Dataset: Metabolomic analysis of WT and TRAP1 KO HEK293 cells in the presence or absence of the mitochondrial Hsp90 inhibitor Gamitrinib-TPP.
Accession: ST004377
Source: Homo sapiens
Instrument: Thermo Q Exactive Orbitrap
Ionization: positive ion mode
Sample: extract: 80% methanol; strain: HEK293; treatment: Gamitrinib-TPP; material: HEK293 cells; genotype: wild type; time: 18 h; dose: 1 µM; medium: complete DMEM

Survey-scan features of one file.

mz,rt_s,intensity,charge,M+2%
360.883,804,6.0e4,-,-
375.101,804,2.8e4,-,-
380.858,806,1.7e5,-,-
323.091,806,3.5e4,-,-
338.876,806,1.9e4,-,-
343.040,808,2.1e4,-,-
364.065,809,6.8e4,-,-
321.058,809,3.5e4,-,-
687.021,809,1.8e4,-,-
589.044,810,1.6e5,1,-
611.026,810,5.3e4,-,-
406.013,810,3.5e4,-,-
243.026,812,6.6e4,-,-
225.016,813,6.6e4,-,-
567.062,813,3.6e4,-,-
665.039,813,2.7e4,-,-
316.070,813,2.7e4,-,-
207.005,813,1.7e4,-,-
278.063,814,1.5e5,-,-
261.037,814,1.3e5,-,-
725.925,814,1.1e5,1,16
283.019,814,1.1e5,-,-
605.980,814,5.1e4,-,-
332.074,814,3.8e4,-,-
627.948,816,1.7e5,1,17
199.039,816,6.1e4,-,-
589.992,816,4.4e4,-,-
127.039,816,4.0e4,-,-
182.032,816,2.9e4,-,-
402.978,816,2.1e4,-,-
669.918,816,2.0e4,-,-
823.903,816,1.9e4,-,-
222.055,817,2.5e5,1,-
529.970,817,1.8e5,1,27
546.999,817,9.1e4,1,17
551.968,817,4.6e4,-,-
140.002,817,3.5e4,-,-
318.040,817,3.4e4,-,-
538.083,817,3.0e4,-,-
567.969,817,2.6e4,-,-
631.020,817,2.3e4,-,-
400.244,817,1.7e4,-,-
608.004,817,1.6e4,-,-
525.030,818,2.1e5,1,-
175.144,818,8.8e4,-,-
241.049,818,8.4e4,-,-
747.907,818,7.3e4,1,19
359.085,818,7.0e4,-,-
551.953,818,4.6e4,1,27
649.941,818,3.2e4,-,-
200.023,818,2.5e4,-,-
207.078,818,2.3e4,-,-
586.976,818,1.9e4,-,-
589.009,819,4.1e4,-,-
545.959,819,3.6e4,-,-
769.890,819,2.2e4,-,-
649.932,821,3.7e4,-,-
589.953,822,1.9e4,-,-
426.991,826,1.4e5,1,-
299.085,826,2.5e4,-,-
137.059,827,1.8e4,-,-
744.082,829,1.0e5,1,-
177.051,829,7.4e4,-,-
448.973,829,4.8e4,-,-
134.045,829,3.8e4,-,-
164.057,829,2.2e4,-,-
199.033,830,7.3e4,-,-
137.071,830,5.4e4,-,-
564.798,830,3.0e4,-,-
460.838,830,1.7e4,-,-
278.881,831,4.6e4,-,-
440.824,831,3.3e4,-,-
484.832,831,3.0e4,-,-
221.014,831,3.0e4,-,-
193.002,831,2.5e4,-,-
406.854,831,1.7e4,-,-
382.865,833,4.4e4,-,-
262.907,834,2.4e5,-,-
316.865,834,2.4e4,-,-
331.147,835,3.1e4,-,-
462.850,835,2.1e4,-,-
176.038,836,2.3e5,1,-
263.087,836,2.2e4,-,-
158.027,836,2.2e4,-,-
341.918,836,2.0e4,-,-
295.996,838,1.2e5,-,-
348.140,838,6.6e4,-,-
249.080,838,2.5e4,-,-
415.955,838,2.0e4,-,-
270.058,839,2.3e4,-,-
317.978,840,2.1e4,-,-
362.063,840,2.1e4,-,-
248.076,842,2.8e5,-,-
340.081,842,9.8e4,-,-
426.007,842,5.5e4,-,-
404.025,843,3.0e5,1,-
246.110,843,1.8e4,-,-
733.116,843,1.6e4,-,-
318.129,844,2.4e4,-,-
205.155,846,1.4e5,1,-
657.123,846,1.1e5,1,11
307.083,846,7.0e4,2,-
292.009,846,2.7e4,-,-
679.105,846,2.6e4,-,-
202.071,846,2.3e4,-,-
192.050,846,1.8e4,-,-
173.165,846,1.6e4,-,-
651.115,847,3.4e4,-,-
755.100,847,2.1e4,-,-
463.095,847,2.0e4,-,-
70.570,847,2.0e4,-,-
395.087,848,7.7e4,-,-
117.102,848,2.4e4,-,-
334.035,853,9.4e4,-,-
304.025,853,4.1e4,-,-
204.027,853,2.0e4,-,-
442.147,855,1.0e5,1,-
230.964,855,7.6e4,-,-
238.038,855,7.0e4,-,-
187.000,855,5.6e4,-,-
208.982,855,4.0e4,-,-
323.091,855,2.9e4,-,-
350.923,855,2.4e4,-,-
356.017,855,2.3e4,-,-
556.138,855,1.7e4,-,-
464.129,856,3.3e4,-,-
295.093,856,2.0e4,-,-
328.941,857,3.9e4,-,-
366.926,857,1.7e4,-,-
590.089,859,4.7e4,-,-
612.071,859,1.7e4,-,-
259.092,860,5.7e4,-,-
322.873,860,3.7e4,-,-
261.952,860,2.9e4,-,-
124.938,860,1.8e4,-,-
340.884,861,5.7e4,-,-
284.889,861,2.1e4,-,-
469.021,861,1.8e4,-,-
447.039,863,7.4e4,-,-
349.062,863,5.6e4,-,-
420.851,863,2.7e4,-,-
164.930,864,2.0e5,-,-
183.975,864,1.8e5,-,-
343.054,864,1.4e5,1,-
158.922,864,9.0e4,-,-
631.170,864,4.8e4,1,-
299.085,864,4.3e4,-,-
278.106,864,3.7e4,-,-
242.907,864,2.5e4,-,-
246.922,864,2.3e4,-,-
287.087,864,1.8e4,-,-
366.881,864,1.7e4,-,-
404.865,865,3.4e4,-,-
408.161,865,2.7e4,-,-
300.892,867,1.1e5,-,-
175.119,867,2.8e4,-,-
506.814,867,1.8e4,-,-
454.869,867,1.6e4,-,-
180.904,869,4.2e4,-,-
147.113,869,3.9e4,-,-
146.165,869,3.9e4,-,-
236.899,869,2.2e4,-,-
298.187,869,1.9e4,-,-
301.043,869,1.7e4,-,-
298.903,869,1.7e4,-,-
220.925,871,1.1e5,-,-
369.249,871,1.1e5,1,-
405.028,871,2.7e4,-,-
307.051,871,2.4e4,-,-
245.077,872,2.4e5,1,-
285.069,872,2.0e5,1,-
355.019,872,2.9e4,-,-
185.128,874,5.2e4,-,-
420.840,874,3.2e4,-,-
134.045,874,2.0e4,-,-
262.897,877,1.2e5,-,-
357.249,877,3.1e4,-,-
284.879,877,2.8e4,-,-
278.871,877,2.7e4,-,-
382.856,877,1.9e4,-,-
382.847,877,1.8e4,-,-
360.874,877,1.6e4,-,-
271.053,878,1.5e5,1,-
391.002,878,3.2e4,-,-
382.883,878,2.8e4,-,-
185.961,878,2.0e4,-,-
356.887,878,1.6e4,-,-
180.894,880,3.9e4,-,-
198.943,880,3.5e4,-,-
304.906,880,2.8e4,-,-
144.934,880,2.2e4,-,-
164.921,881,1.9e5,-,-
278.862,881,9.5e4,-,-
318.893,881,8.4e4,-,-
382.836,881,5.6e4,-,-
224.992,881,5.3e4,-,-
278.910,881,5.0e4,-,-
212.953,881,3.5e4,-,-
199.939,881,3.2e4,-,-
398.858,881,3.0e4,-,-
264.884,881,2.6e4,-,-
303.914,881,2.4e4,-,-
205.947,881,2.4e4,-,-
398.810,881,2.1e4,-,-
310.921,881,1.9e4,-,-
396.871,881,1.7e4,-,-
158.912,882,1.1e5,-,-
257.932,882,1.0e5,-,-
137.983,882,8.9e4,-,-
438.842,882,3.1e4,-,-
284.870,882,3.0e4,-,-
240.906,882,2.3e4,-,-
612.127,882,1.7e4,-,-
250.038,884,4.5e4,-,-
133.028,884,3.9e4,-,-
192.032,884,3.8e4,-,-
244.191,884,3.0e4,-,-
190.972,884,3.0e4,-,-
240.915,884,3.0e4,-,-
176.962,884,2.8e4,-,-
244.024,884,2.4e4,-,-
179.010,884,2.1e4,-,-
260.001,884,1.6e4,-,-
444.031,885,2.0e5,1,-
248.076,885,9.3e4,-,-
380.112,885,7.0e4,-,-
252.977,885,4.7e4,-,-
214.091,885,4.1e4,-,-
256.928,885,2.1e4,-,-
377.881,885,2.0e4,-,-
264.053,888,8.8e4,1,-
466.013,889,3.7e4,-,-
484.976,890,2.5e5,1,-
506.959,890,1.9e5,1,-
775.211,890,1.5e5,1,14
547.972,890,1.1e5,1,19
606.084,890,6.6e4,-,-
451.149,890,3.3e4,-,-
340.874,890,2.3e4,-,-
356.076,890,2.0e4,-,-
277.032,890,1.6e4,-,-
523.972,892,7.9e4,1,-
528.941,892,7.6e4,-,-
524.956,892,3.8e4,-,-
797.194,892,3.1e4,-,-
626.903,892,2.9e4,-,-
564.998,892,2.8e4,-,-
604.920,892,2.2e4,-,-
541.982,892,1.9e4,-,-
259.021,892,1.8e4,-,-
648.888,892,1.7e4,-,-
628.066,892,1.7e4,-,-
338.030,893,5.1e4,-,-
360.012,893,1.8e4,-,-
299.014,893,1.7e4,-,-
439.156,897,5.8e4,-,-
243.158,897,3.5e4,-,-
191.139,897,2.6e4,-,-
270.058,897,1.7e4,-,-
360.884,898,2.4e4,-,-
227.223,901,2.1e4,-,-
440.824,901,2.1e4,-,-
240.925,903,1.0e5,-,-
310.009,903,3.6e4,-,-
380.859,905,4.9e4,-,-
522.988,905,2.0e4,-,-
505.960,906,3.8e4,-,-
527.957,906,1.9e4,-,-
483.992,907,2.8e5,1,-
425.140,907,1.4e5,1,-
365.049,907,4.5e4,-,-
447.122,907,4.2e4,-,-
546.987,907,2.7e4,-,-
505.976,909,6.1e4,-,-
117.074,911,2.4e4,-,-
155.079,911,2.1e4,-,-
356.957,913,2.5e4,-,-
252.972,913,2.2e4,-,-
258.980,913,2.0e4,-,-
316.051,914,8.8e4,-,-
223.083,914,2.7e4,-,-
433.107,914,2.7e4,-,-
275.025,914,2.1e4,-,-
236.998,915,1.6e5,1,-
411.124,915,6.4e4,-,-
297.057,915,3.9e4,-,-
297.007,915,2.4e4,-,-
354.007,915,1.9e4,-,-
133.105,915,1.8e4,-,-
115.087,918,1.3e5,-,-
112.051,918,6.2e4,-,-
215.016,918,5.7e4,-,-
320.218,918,1.9e4,-,-
317.053,918,1.6e4,-,-
362.985,919,4.0e4,-,-
306.075,919,3.1e4,-,-
384.967,922,5.3e4,-,-
360.069,923,3.5e4,-,-
406.949,923,1.8e4,-,-
278.881,924,4.1e4,-,-
341.003,924,3.4e4,-,-
189.135,927,4.8e4,-,-
251.160,928,7.1e4,-,-
132.077,930,2.7e5,-,-
322.874,930,3.3e4,-,-
326.888,931,3.5e4,-,-
262.907,932,1.9e5,-,-
341.918,932,2.0e4,-,-
424.102,935,1.1e5,1,-
446.084,935,3.5e4,-,-
382.866,935,3.0e4,-,-
316.866,935,2.3e4,-,-
246.933,935,2.0e4,-,-
163.108,935,2.0e4,-,-
456.858,935,2.0e4,-,-
460.842,935,1.7e4,-,-
350.057,935,1.6e4,-,-
328.075,936,1.2e5,1,-
300.892,936,1.1e5,-,-
306.093,936,1.0e5,1,-
236.899,936,3.1e4,-,-
150.113,936,2.4e4,-,-
183.975,938,2.0e5,-,-
344.049,938,1.8e4,-,-
204.923,938,1.7e4,-,-
133.105,939,2.3e4,-,-
506.814,939,2.0e4,-,-
158.922,940,9.3e4,-,-
404.865,940,3.7e4,-,-
360.858,940,2.1e4,-,-
418.862,940,2.1e4,-,-
420.851,940,1.9e4,-,-
106.046,943,2.0e4,-,-
340.884,948,7.1e4,-,-
284.889,948,2.7e4,-,-
424.857,948,2.1e4,-,-
358.030,950,2.9e4,-,-
320.884,950,1.7e4,-,-
287.948,952,1.8e4,-,-
307.059,952,1.7e4,-,-
366.881,953,2.4e4,-,-
261.121,953,2.3e4,-,-
581.005,953,1.7e4,-,-
545.981,955,5.2e4,-,-
563.978,955,4.5e4,-,-
261.952,955,4.4e4,-,-
523.998,956,1.7e5,1,-
567.963,956,2.1e4,-,-
237.144,957,4.1e4,-,-
259.961,957,2.2e4,-,-
246.181,959,3.7e4,-,-
484.053,960,3.1e4,-,-
380.894,963,1.7e4,-,-
625.006,967,2.3e4,-,-
598.068,971,1.0e5,1,-
603.024,971,6.1e4,1,-
405.009,972,3.8e4,-,-
422.036,972,2.7e4,-,-
204.033,973,2.0e4,-,-
158.118,976,3.0e4,-,-
130.080,976,1.9e4,-,-
147.106,977,6.3e4,-,-
391.978,977,1.9e4,-,-
294.002,979,6.9e4,-,-
141.102,979,1.9e4,-,-
147.104,981,2.7e4,-,-
189.135,981,1.7e4,-,-
186.022,982,2.1e4,-,-
147.124,982,2.1e4,-,-
365.036,982,2.1e4,-,-
147.108,984,9.3e4,-,-
311.035,984,8.6e4,-,-
272.020,984,8.2e4,-,-
387.030,984,4.9e4,-,-
446.997,984,3.2e4,-,-
130.082,984,2.8e4,-,-
409.012,984,2.1e4,-,-
147.101,984,2.0e4,-,-
148.110,985,1.3e5,-,-
359.164,985,4.7e4,-,-
327.080,985,4.4e4,-,-
251.085,985,2.5e4,-,-
84.081,986,2.6e5,-,-
146.165,986,1.7e5,1,-
102.091,986,1.0e5,-,-
99.092,986,3.2e4,-,-
185.069,986,2.0e4,-,-
267.059,986,1.9e4,-,-
358.200,988,3.8e4,-,-
345.049,988,3.6e4,-,-
121.086,988,3.3e4,-,-
207.051,988,3.0e4,-,-
431.012,988,2.9e4,-,-
481.016,988,2.6e4,-,-
293.218,988,2.5e4,-,-
289.041,988,1.7e4,-,-
337.182,988,1.7e4,-,-
129.102,989,2.8e5,1,-
289.053,989,1.3e5,-,-
147.119,989,1.2e5,-,-
